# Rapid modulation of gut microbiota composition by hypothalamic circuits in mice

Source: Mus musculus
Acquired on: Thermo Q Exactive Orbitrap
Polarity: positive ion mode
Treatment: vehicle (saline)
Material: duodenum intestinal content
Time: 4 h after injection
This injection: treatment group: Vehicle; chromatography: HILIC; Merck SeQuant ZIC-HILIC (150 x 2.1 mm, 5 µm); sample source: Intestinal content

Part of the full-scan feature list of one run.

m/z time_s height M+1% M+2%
82.0481 6 7.1e5 - -
79.9897 6 1.5e5 - -
86.0711 9 4.3e4 - -
105.0423 13 1.0e6 - -
102.0913 13 4.0e5 - -
121.9743 13 8.1e4 - -
96.0573 13 5.8e4 - -
64.0160 29 8.2e5 - -
67.0418 29 2.8e5 - -
116.0705 32 1.2e6 - -
82.0481 32 7.3e5 - -
108.0682 32 5.8e5 - -
137.0457 32 5.3e5 - -
94.0525 32 4.5e5 - -
107.9668 32 3.9e5 - -
62.0603 32 9.9e4 - -
74.0965 42 9.6e5 - -
84.0807 45 1.4e6 - -
369.3512 55 1.5e6 26 -
372.3105 55 5.0e5 - -
228.1957 55 3.9e5 - -
244.1906 55 3.1e5 - -
336.3104 55 7.4e4 - -
207.1591 59 1.8e6 - -
224.1856 59 1.5e6 - -
171.1491 59 7.9e5 - -
139.1118 59 5.9e5 - -
180.1018 59 4.4e5 - -
212.1281 59 3.1e5 - -
251.1851 59 2.7e5 - -
157.1223 59 2.6e5 - -
328.3207 59 2.5e5 18 -
333.2059 59 2.1e5 - -
143.1067 59 1.5e5 - -
408.3102 59 1.2e5 - -
344.2427 59 1.1e5 - -
352.2472 59 1.1e5 - -
422.2894 59 1.1e5 - -
309.2056 59 9.4e4 - -
83.0494 59 7.7e4 - -
102.0549 59 7.3e4 - -
223.1691 59 6.9e4 - -
184.1332 59 5.5e4 - -
373.2733 62 1.7e6 - -
427.3246 62 1.6e6 - -
84.0574 62 9.0e5 - -
60.0447 62 8.2e5 - -
261.1265 62 8.0e5 - -
424.3053 62 8.0e5 29 -
102.0913 62 6.4e5 - -
391.2842 62 4.9e5 - -
273.1804 62 2.8e5 - -
342.2383 62 2.6e5 - -
285.2168 62 2.4e5 - -
110.0200 62 2.2e5 - -
360.1950 62 2.1e5 - -
291.1700 62 2.1e5 - -
356.2531 62 2.1e5 - -
480.2777 62 1.9e5 - -
115.0865 62 1.7e5 - -
376.1900 62 1.5e5 - -
226.1647 62 8.6e4 - -
186.1488 62 5.9e4 - -
464.2822 65 7.3e5 - -
210.1487 65 7.1e5 - -
256.1751 65 6.1e5 - -
300.2013 65 5.1e5 - -
83.0578 65 4.9e5 - -
239.1486 65 4.4e5 - -
344.2274 65 4.2e5 - -
388.2536 65 3.4e5 - -
277.1544 65 2.5e5 - -
83.0803 65 1.9e5 - -
208.1331 65 1.6e5 - -
417.2163 65 1.6e5 - -
385.2439 65 1.4e5 - -
520.3303 65 1.4e5 - -
413.2754 65 1.2e5 - -
181.1334 65 9.8e4 - -
399.2599 65 8.8e4 - -
284.1855 65 8.4e4 - -
203.1025 65 5.5e4 - -
201.1232 69 5.5e5 - -
215.1388 69 4.9e5 - -
136.1120 69 4.3e5 - -
144.1019 69 1.1e5 - -
123.0995 69 3.8e4 - -
88.0392 72 7.5e5 - -
114.0913 72 3.5e5 - -
217.1181 72 2.9e5 - -
112.0757 72 2.2e5 - -
296.1348 72 2.0e5 - -
489.2778 72 1.8e5 - -
150.0913 72 1.2e5 - -
100.1120 72 6.8e4 - -
116.0706 76 1.1e6 5 -
86.0599 76 5.5e5 - -
71.0604 76 3.0e5 - -
174.1276 76 2.2e5 - -
123.0852 76 1.7e5 - -
268.1902 76 9.0e4 - -
172.1329 76 8.7e4 - -
300.1804 76 8.3e4 - -
158.1174 76 8.1e4 - -
440.3364 76 7.4e4 - -
108.0808 76 7.2e4 - -
112.0869 76 6.6e4 - -
159.1239 76 4.6e4 - -
127.0866 76 4.2e4 - -
158.0963 79 6.3e5 - -
305.1855 79 4.9e5 - -
491.2853 79 4.4e5 - -
180.1017 79 4.0e5 - -
228.1592 79 3.3e5 - -
357.2778 79 2.5e5 - -
375.2734 79 1.9e5 - -
371.2422 79 1.8e5 - -
287.1959 79 1.7e5 - -
357.2630 79 1.6e5 - -
406.2797 79 1.6e5 - -
126.0913 79 1.2e5 - -
212.1644 79 1.1e5 - -
154.0861 79 9.6e4 - -
321.2418 79 6.3e4 - -
304.1748 79 5.6e4 - -
202.1435 79 5.2e4 - -
242.1384 82 5.3e5 - -
357.1327 82 5.1e5 - -
358.2330 82 4.4e5 - -
245.0951 82 4.1e5 - -
105.0423 82 3.4e5 - -
305.1519 82 2.3e5 - -
79.9898 82 2.0e5 - -
339.2524 82 1.6e5 - -
174.1124 82 1.6e5 - -
129.0656 82 1.4e5 - -
129.1020 82 1.1e5 - -
88.1119 82 5.4e4 - -
346.1789 85 1.0e6 - -
151.0964 85 8.2e5 - -
168.1229 85 6.4e5 - -
563.2644 85 5.9e5 - -
98.0600 85 4.1e5 - -
64.0160 85 2.9e5 - -
186.1124 85 2.6e5 - -
214.1073 85 1.5e5 - -
288.1549 85 1.4e5 - -
133.0858 85 1.0e5 - -
89.0596 85 7.4e4 - -
142.1226 85 4.6e4 - -
226.1436 89 1.6e6 - -
256.1752 89 1.1e6 - -
239.1486 89 8.1e5 - -
376.1895 89 8.0e5 - -
160.0967 89 6.9e5 - -
245.1492 89 6.2e5 - -
372.2486 89 5.2e5 - -
389.2680 89 4.0e5 - -
149.0743 89 3.6e5 - -
273.1805 89 3.6e5 - -
360.1945 89 3.5e5 - -
279.1367 89 3.5e5 - -
146.0812 89 2.1e5 - -
356.2538 89 2.0e5 - -
235.1073 89 1.8e5 - -
407.2791 89 1.7e5 - -
203.1389 89 7.1e4 - -
319.1670 89 7.0e4 - -
321.1725 89 5.4e4 - -
119.0605 92 1.0e6 - -
344.2272 92 1.0e6 - -
372.2923 92 4.3e5 - -
344.2611 92 4.2e5 - -
613.3514 92 2.8e5 - -
115.0500 92 2.7e5 - -
390.2046 92 2.3e5 - -
204.1229 92 1.1e5 - -
443.2859 95 1.0e6 - -
132.0655 95 5.5e5 - -
314.2069 95 4.8e5 - -
217.1181 95 4.6e5 - -
362.1737 95 3.8e5 - -
325.2117 95 3.3e5 - -
328.2225 95 3.1e5 - -
401.2385 95 2.5e5 - -
344.2173 95 2.0e5 - -
439.2910 95 1.5e5 - -
240.1438 95 1.4e5 - -
498.3784 95 6.7e4 - -
80.0369 95 4.6e4 - -
86.0235 95 4.3e4 - -
110.0269 95 4.0e4 - -
89.0708 95 3.7e4 - -
388.2535 99 1.2e6 19 -
385.2439 99 1.2e6 18 -
170.1174 99 6.7e5 - -
366.2270 99 5.5e5 - -
302.1706 99 4.6e5 - -
246.1520 99 3.4e5 - -
152.1069 99 3.1e5 - -
401.1849 99 2.9e5 - -
526.3234 99 1.7e5 - -
229.1544 99 1.7e5 - -
441.2704 99 1.4e5 - -
128.1069 99 1.2e5 - -
340.0844 102 1.7e6 16 -
357.1109 102 1.3e6 - -
139.0501 102 1.2e6 - -
100.0756 102 1.2e6 - -
323.0578 102 7.4e5 - -
164.0930 102 6.8e5 - -
187.1076 102 6.0e5 - -
202.1072 102 2.9e5 - -
227.1751 102 2.6e5 - -
427.2912 102 2.4e5 - -
371.2574 102 2.1e5 - -
198.1123 102 2.0e5 - -
459.2266 102 1.2e5 - -
455.2860 102 1.2e5 - -
135.1166 102 9.0e4 - -
299.1385 102 6.7e4 - -
387.2230 102 6.1e4 - -
346.1967 105 8.2e5 - -
484.3628 105 5.3e5 33 -
290.1163 105 1.5e5 - -
556.3627 105 1.5e5 - -
178.1226 105 5.1e4 - -
159.1240 105 4.6e4 - -
226.1647 105 3.9e4 - -
178.0895 109 6.1e5 - -
432.2798 109 5.8e5 19 -
373.2076 112 1.6e6 20 -
154.0498 112 9.6e5 - -
376.1532 112 6.9e5 - -
261.1441 112 6.3e5 - -
464.3001 112 6.0e5 - -
245.1492 112 5.4e5 - -
114.0550 112 4.9e5 - -
247.1285 112 3.7e5 - -
184.0967 112 3.3e5 - -
127.0865 112 2.7e5 - -
390.2342 112 2.7e5 - -
227.1387 112 2.2e5 - -
154.0619 112 2.0e5 - -
614.3163 112 1.8e5 39 -
442.3158 112 1.8e5 - -
445.2475 112 1.6e5 - -
425.2890 112 1.6e5 - -
316.1319 112 1.5e5 - -
446.2378 112 1.2e5 - -
483.3171 112 1.2e5 - -
214.1071 112 1.1e5 - -
102.0549 112 1.1e5 - -
326.2068 112 8.8e4 - -
499.3196 112 7.8e4 - -
133.0760 112 7.0e4 - -
287.1597 112 6.9e4 - -
115.0865 112 4.3e4 - -
90.0549 115 1.8e6 - -
130.1590 115 1.4e6 - -
533.3251 115 1.3e6 29 -
100.0756 115 1.3e6 - -
316.1862 115 1.2e6 15 -
300.1914 115 1.2e6 - -
286.1757 115 1.1e6 - -
190.0894 115 1.0e6 - -
277.1213 115 8.9e5 - -
291.1545 115 8.8e5 - -
399.2596 115 8.8e5 24 -
314.2069 115 6.0e5 - -
501.2913 115 4.9e5 - -
88.0756 115 4.5e5 - -
208.0636 115 4.1e5 - -
569.3115 115 3.6e5 - -
67.0418 115 3.5e5 - -
501.3352 115 3.4e5 30 -
259.1649 115 3.2e5 - -
358.1964 115 2.7e5 - -
360.1944 115 2.7e5 - -
404.2031 115 2.6e5 - -
415.2547 115 2.5e5 - -
401.2389 115 2.4e5 - -
130.0611 115 2.4e5 - -
413.2386 115 2.2e5 - -
348.1580 115 2.2e5 - -
213.1231 115 2.1e5 - -
497.3035 115 2.1e5 - -
516.2991 115 2.0e5 34 -
362.1373 115 2.0e5 - -
459.2809 115 2.0e5 - -
433.2108 115 2.0e5 - -
360.2121 115 1.8e5 - -
444.2223 115 1.8e5 - -
469.3019 115 1.7e5 - -
480.3136 115 1.7e5 - -
279.1333 115 1.7e5 - -
484.3109 115 1.6e5 - -
188.0915 115 1.5e5 - -
432.2223 115 1.4e5 - -
141.1134 115 1.4e5 - -
172.0966 115 1.3e5 - -
475.2209 115 1.2e5 - -
241.1180 115 1.2e5 - -
84.0443 115 1.2e5 - -
473.2963 115 1.2e5 - -
161.0919 115 1.2e5 - -
498.3269 115 1.1e5 - -
224.0762 115 1.1e5 - -
234.1849 115 1.0e5 - -
431.2322 115 9.8e4 - -
550.3214 115 9.4e4 - -
290.1418 115 9.2e4 - -
463.2213 115 8.8e4 - -
500.3065 115 8.4e4 - -
128.0705 115 8.0e4 - -
102.1277 115 7.0e4 - -
142.0862 115 6.4e4 - -
117.0738 115 6.2e4 - -
143.0815 115 5.9e4 - -
132.0767 115 5.7e4 - -
229.1180 115 5.2e4 - -
148.0425 115 4.8e4 - -
92.0368 115 4.6e4 - -
168.0766 115 4.6e4 - -
152.0705 115 4.6e4 - -
189.1232 115 4.4e4 - -
125.0709 115 4.2e4 - -
173.1284 119 8.8e5 - -
476.3059 119 5.9e5 18 -
277.1542 119 3.6e5 - -
445.2649 119 2.1e5 - -
344.2175 119 1.6e5 - -
177.1636 119 1.5e5 - -
166.1226 119 1.4e5 - -
195.1742 119 1.4e5 - -
486.2889 119 1.1e5 - -
83.0477 119 5.1e4 - -
119.0895 119 4.9e4 - -
114.0621 119 3.5e4 - -
156.1018 122 1.1e6 - -
151.0613 122 9.6e5 12 -
123.0853 122 3.2e5 13 -
504.2480 122 3.0e5 - -
417.2337 122 3.0e5 - -
526.2683 122 1.2e5 - -
188.0739 122 5.2e4 - -
638.3895 122 5.1e4 - -
408.3101 122 3.6e4 - -
444.2447 125 9.8e5 18 -
844.6862 125 9.7e5 57 21
497.3581 125 8.0e5 28 -
425.2389 125 5.4e5 - -
185.1283 125 5.2e5 - -
298.0963 125 5.2e5 - -
466.3158 125 4.3e5 20 -
334.1425 125 3.9e5 - -
480.3314 125 3.6e5 35 -
483.3430 125 3.1e5 23 -
818.6702 125 2.8e5 54 -
190.1072 125 2.6e5 - -
155.1177 125 2.6e5 - -
118.0498 125 2.5e5 - -
320.1599 125 2.5e5 - -
371.2283 125 2.4e5 - -
816.6545 125 2.3e5 49 -
332.1633 125 2.2e5 - -
170.0810 125 1.9e5 - -
293.1491 125 1.4e5 - -
159.1127 125 1.1e5 - -
458.2063 125 1.0e5 - -
832.6858 125 1.0e5 50 -
399.2235 125 9.7e4 - -
168.1018 125 8.1e4 - -
342.2016 125 7.9e4 - -
224.1277 125 6.2e4 - -
408.2926 128 1.2e6 23 -
403.2005 128 8.1e5 - -
551.2854 128 7.7e5 - -
183.1127 128 7.1e5 - -
164.0738 128 6.1e5 - -
884.5428 128 5.8e5 50 23
790.6395 128 3.2e5 41 -
389.1847 128 1.9e5 - -
595.3770 128 1.7e5 - -
124.0756 128 1.3e5 - -
552.3745 128 1.2e5 - -
441.2699 128 1.0e5 - -
514.3226 128 8.2e4 - -
199.1076 128 6.8e4 - -
136.1120 128 5.9e4 - -
121.1012 128 5.4e4 - -
180.1018 128 4.9e4 - -
144.0655 128 4.8e4 - -
147.9836 128 3.6e4 - -
139.1117 132 9.8e5 8 -
291.1005 132 8.3e5 - -
526.3231 132 8.1e5 28 -
762.6077 132 2.4e5 44 -
520.3323 132 2.1e5 - -
402.1689 132 9.2e4 - -
